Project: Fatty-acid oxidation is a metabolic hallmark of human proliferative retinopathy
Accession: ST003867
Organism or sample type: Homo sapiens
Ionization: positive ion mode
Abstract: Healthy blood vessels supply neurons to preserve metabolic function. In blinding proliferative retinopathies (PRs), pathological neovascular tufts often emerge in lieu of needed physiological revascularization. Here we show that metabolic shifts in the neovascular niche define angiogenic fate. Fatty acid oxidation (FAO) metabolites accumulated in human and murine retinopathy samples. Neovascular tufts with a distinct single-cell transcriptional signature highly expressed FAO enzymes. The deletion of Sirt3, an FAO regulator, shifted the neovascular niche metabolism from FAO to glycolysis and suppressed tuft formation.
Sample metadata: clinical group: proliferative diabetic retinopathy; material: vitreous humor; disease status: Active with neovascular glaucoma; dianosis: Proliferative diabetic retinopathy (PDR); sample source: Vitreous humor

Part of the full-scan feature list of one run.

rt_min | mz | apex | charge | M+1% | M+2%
8.10 | 703.180 | 1.5e5 | - | - | -
8.10 | 779.218 | 1.4e5 | - | - | -
8.10 | 310.999 | 1.2e5 | - | - | -
8.10 | 219.174 | 1.2e5 | - | - | -
8.11 | 129.066 | 2.3e5 | - | - | -
8.11 | 721.123 | 1.9e5 | 1 | 20 | 45
8.11 | 254.138 | 1.8e5 | - | - | -
8.12 | 696.197 | 3.8e5 | 1 | 26 | -
8.12 | 106.086 | 2.1e5 | - | - | -
8.12 | 521.125 | 1.9e5 | - | - | -
8.12 | 689.176 | 1.8e5 | - | - | -
8.12 | 315.127 | 9.9e4 | - | - | -
8.12 | 553.071 | 9.4e4 | - | - | -
8.13 | 203.114 | 1.4e5 | - | - | -
8.13 | 462.146 | 1.1e5 | - | - | -
8.14 | 695.193 | 1.7e6 | - | - | -
8.14 | 535.129 | 1.3e5 | 2 | 55 | -
8.14 | 695.694 | 1.2e5 | - | - | -
8.14 | 254.139 | 1.2e5 | - | - | -
8.14 | 524.134 | 1.1e5 | - | - | -
8.14 | 345.076 | 1.1e5 | - | - | -
8.14 | 707.149 | 1.0e5 | - | - | -
8.15 | 611.168 | 2.5e5 | 2 | 41 | -
8.15 | 157.097 | 1.3e5 | - | - | -
8.15 | 173.081 | 1.1e5 | - | - | -
8.15 | 527.644 | 9.1e4 | - | - | -
8.16 | 76.076 | 1.4e6 | - | - | -
8.16 | 427.079 | 3.5e5 | 1 | 12 | -
8.16 | 443.053 | 1.2e5 | - | - | -
8.17 | 250.178 | 1.7e5 | - | - | -
8.17 | 595.130 | 1.3e5 | - | - | -
8.18 | 496.137 | 2.6e5 | 1 | 16 | -
8.18 | 327.015 | 2.0e5 | - | - | -
8.19 | 70.065 | 1.5e6 | 1 | 4 | -
8.19 | 141.000 | 6.5e5 | - | - | -
8.19 | 328.086 | 1.6e5 | - | - | -
8.19 | 122.063 | 9.5e4 | - | - | -
8.20 | 144.982 | 7.8e5 | 1 | 4 | -
8.20 | 160.034 | 6.1e5 | 1 | 5 | -
8.21 | 296.009 | 1.0e5 | - | - | -
